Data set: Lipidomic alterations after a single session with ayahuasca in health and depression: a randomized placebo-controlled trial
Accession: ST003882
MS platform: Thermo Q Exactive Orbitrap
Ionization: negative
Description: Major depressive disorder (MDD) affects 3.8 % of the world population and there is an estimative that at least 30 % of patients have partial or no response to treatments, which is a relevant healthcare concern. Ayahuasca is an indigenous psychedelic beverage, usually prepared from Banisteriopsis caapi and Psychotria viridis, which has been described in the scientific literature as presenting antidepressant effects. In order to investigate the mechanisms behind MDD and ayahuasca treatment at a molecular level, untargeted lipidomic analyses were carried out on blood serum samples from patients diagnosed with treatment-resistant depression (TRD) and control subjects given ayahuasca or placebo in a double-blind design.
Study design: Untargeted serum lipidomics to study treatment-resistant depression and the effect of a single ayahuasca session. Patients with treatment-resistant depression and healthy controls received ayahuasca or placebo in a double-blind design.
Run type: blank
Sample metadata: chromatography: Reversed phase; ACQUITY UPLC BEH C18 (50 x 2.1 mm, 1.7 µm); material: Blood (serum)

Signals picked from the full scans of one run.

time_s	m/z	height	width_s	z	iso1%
5	259.119	6.6e4	7	-	-
6	283.029	8.3e4	53	-	-
6	141.033	6.8e4	6	-	-
7	327.000	6.8e4	13	-	-
8	125.900	2.2e5	5	-	-
9	397.931	1.2e5	29	-	-
9	163.896	6.8e4	6	-	-
10	410.162	6.7e4	9	-	-
10	578.838	6.3e4	7	-	-
12	125.900	2.5e5	4	-	-
12	500.916	1.3e5	32	-	-
12	146.974	9.2e4	66	-	-
12	147.013	8.9e4	20	-	-
12	305.059	7.5e4	19	-	-
12	227.053	7.0e4	13	-	-
13	146.960	2.1e5	28	-	-
13	136.863	8.0e4	32	-	-
13	313.165	7.6e4	3	-	-
14	478.934	2.5e5	16	-	-
14	209.004	2.4e5	46	-	-
14	240.945	1.1e5	35	-	-
14	146.920	9.4e4	6	-	-
14	202.997	8.4e4	26	-	-
14	340.203	8.4e4	18	-	-
14	123.056	7.0e4	22	-	-
14	194.989	6.8e4	34	-	-
14	286.951	6.3e4	6	-	-
14	552.831	6.3e4	10	-	-
14	418.913	2.5e5	36	1	23
14	147.963	2.3e5	469	-	-
14	373.010	1.2e5	21	-	-
14	257.052	8.3e4	17	-	-
14	416.884	7.0e4	35	-	-
14	638.859	6.4e4	5	-	-
14	131.061	6.3e4	8	-	-
15	118.970	2.2e5	52	-	-
15	440.949	1.5e5	20	-	-
15	263.013	1.2e5	21	-	-
15	578.893	9.4e4	11	-	-
15	198.975	8.4e4	20	-	-
15	176.984	7.7e4	34	-	-
15	128.035	6.7e4	4	-	-
16	197.963	3.0e5	50	-	-
16	358.945	2.3e5	34	-	-
16	125.900	2.1e5	7	-	-
16	291.008	2.0e5	35	-	-
16	389.076	1.0e5	15	-	-
16	169.936	9.3e4	23	-	-
16	225.796	7.6e4	12	-	-
16	500.970	6.9e4	13	-	-
17	140.972	3.2e5	6	-	-
17	287.044	7.5e4	9	-	-
17	127.040	1.1e5	8	-	-
18	141.061	3.2e5	10	-	-
18	116.080	8.3e4	69	-	-
18	382.915	7.6e4	15	-	-
18	149.945	7.1e4	6	-	-
19	175.954	8.0e4	31	-	-
19	468.307	6.4e4	10	-	-
20	418.967	1.7e5	32	-	-
21	449.098	8.4e4	20	-	-
22	467.311	1.3e5	12	-	-
22	225.024	8.0e4	28	-	-
23	469.029	3.2e5	3	-	-
23	381.009	2.8e5	37	-	-
23	181.009	1.9e5	29	-	-
23	463.012	1.3e5	7	-	-
23	388.030	1.1e5	10	-	-
23	362.982	1.0e5	6	-	-
24	165.894	6.9e4	23	-	-
24	331.176	6.7e4	9	-	-
24	143.035	6.3e4	8	-	-
25	125.900	2.1e5	7	-	-
25	194.940	1.2e5	38	-	-
25	231.943	9.1e4	7	-	-
25	355.010	8.8e4	21	-	-
25	163.896	6.4e4	12	-	-
25	336.964	4.1e5	38	1	14
25	141.062	2.8e5	14	-	-
25	230.028	1.5e5	11	-	-
25	127.040	1.4e5	21	-	-
25	147.014	8.7e4	15	-	-
25	543.284	7.0e4	21	-	-
26	276.943	2.4e5	37	-	-
26	141.034	7.9e4	32	-	-
26	360.879	6.3e4	8	-	-
27	128.005	1.1e5	27	-	-
27	175.098	8.1e4	22	-	-
27	209.067	7.6e4	33	-	-
27	398.927	7.1e4	30	-	-
27	217.108	6.7e4	8	-	-
27	655.808	6.3e4	12	-	-
28	140.973	2.9e5	17	-	-
28	165.056	7.3e4	11	-	-
28	401.218	6.7e4	12	-	-
28	347.171	6.6e4	11	-	-
29	345.015	8.6e4	27	-	-
29	116.929	6.3e4	7	-	-
30	125.900	2.0e5	8	-	-
30	141.001	6.8e4	8	-	-
30	448.846	7.6e4	15	-	-
30	197.020	6.2e4	37	-	-
30	337.236	6.2e4	21	-	-
31	476.850	6.9e4	10	-	-
33	299.150	6.5e4	6	-	-
33	172.950	9.8e4	21	-	-
33	382.915	7.0e4	11	-	-
33	191.056	7.0e4	47	-	-
33	229.108	6.2e4	8	-	-
33	182.950	6.2e4	10	-	-
34	146.960	2.2e5	10	-	-
34	141.007	1.1e5	10	-	-
34	147.014	8.2e4	8	-	-
34	229.144	6.8e4	13	-	-
34	516.809	6.6e4	15	-	-
34	253.144	6.6e4	17	-	-
35	470.828	8.2e4	29	-	-
35	258.023	6.8e4	12	-	-
35	381.033	6.6e4	9	-	-
36	141.063	2.4e5	10	-	-
36	248.080	8.8e4	15	-	-
36	137.036	6.5e4	19	-	-
36	187.061	6.3e4	15	-	-
37	258.916	6.9e4	19	-	-
38	125.900	1.5e5	4	-	-
38	187.134	9.0e4	141	-	-
38	146.918	8.9e4	28	-	-
38	227.092	6.5e4	21	-	-
38	271.228	6.4e4	18	-	-
38	259.119	8.8e4	113	-	-
38	141.000	7.4e4	55	-	-
38	155.033	7.0e4	9	-	-
38	382.941	6.4e4	6	-	-
38	456.843	6.2e4	8	-	-
39	183.005	7.8e4	43	-	-
40	125.900	2.0e5	3	-	-
40	141.026	1.2e5	101	-	-
40	142.022	8.6e4	12	-	-
40	116.929	7.4e4	8	-	-
40	141.006	6.9e4	20	-	-
41	172.106	9.0e4	135	-	-
41	389.291	7.9e4	91	-	-
41	215.165	6.4e4	7	-	-
41	286.951	7.5e4	10	-	-
42	230.935	7.9e4	9	-	-
44	146.960	2.0e5	23	-	-
44	352.938	1.3e5	15	-	-
44	147.970	9.5e4	27	-	-
44	172.950	9.4e4	12	-	-
44	374.920	6.3e4	11	-	-
44	238.994	3.0e5	16	-	-
44	412.905	1.7e5	16	-	-
44	408.879	9.6e4	37	-	-
44	227.129	7.3e4	45	-	-
44	490.827	6.2e4	10	-	-
45	162.940	2.0e5	16	-	-
45	282.948	1.8e5	7	-	-
45	330.902	1.5e5	29	-	-
45	298.922	1.4e5	4	-	-
45	217.108	8.3e4	95	-	-
46	320.997	2.6e5	15	-	-
46	403.000	1.3e5	15	-	-
46	364.951	8.3e4	5	-	-
46	300.009	8.0e4	52	-	-
46	301.129	6.7e4	14	-	-
46	270.935	1.9e5	16	-	-
46	142.975	1.7e5	17	-	-
46	216.919	1.0e5	6	-	-
47	494.908	7.2e4	7	-	-
47	143.035	6.7e4	4	-	-
47	172.952	6.3e4	5	-	-
48	125.900	2.1e5	10	-	-
48	434.886	7.4e4	22	-	-
48	203.023	6.6e4	15	-	-
48	165.056	6.3e4	19	-	-
49	144.028	3.7e5	34	-	-
49	157.994	2.6e5	20	-	-
49	183.906	8.1e4	15	-	-
49	213.113	7.8e4	26	-	-
49	410.162	6.8e4	27	-	-
50	147.013	9.4e4	25	-	-
50	176.984	6.4e4	10	-	-
50	343.176	6.4e4	4	-	-
51	430.861	1.0e5	33	-	-
51	512.863	7.5e4	12	-	-
51	327.181	6.9e4	22	-	-
52	219.007	7.1e4	29	-	-
52	469.029	7.7e4	7	-	-
53	140.972	2.2e5	10	-	-
53	141.028	9.4e4	4	-	-
53	171.020	8.5e4	83	-	-
54	125.900	1.8e5	7	-	-
55	242.176	2.5e5	6	-	-
55	171.028	6.4e4	4	-	-
55	376.944	7.3e4	18	-	-
55	404.104	7.1e4	4	-	-
57	215.033	2.0e5	4	-	-
57	178.015	1.2e5	6	-	-
57	474.908	1.1e5	58	-	-
57	169.123	7.0e4	19	-	-
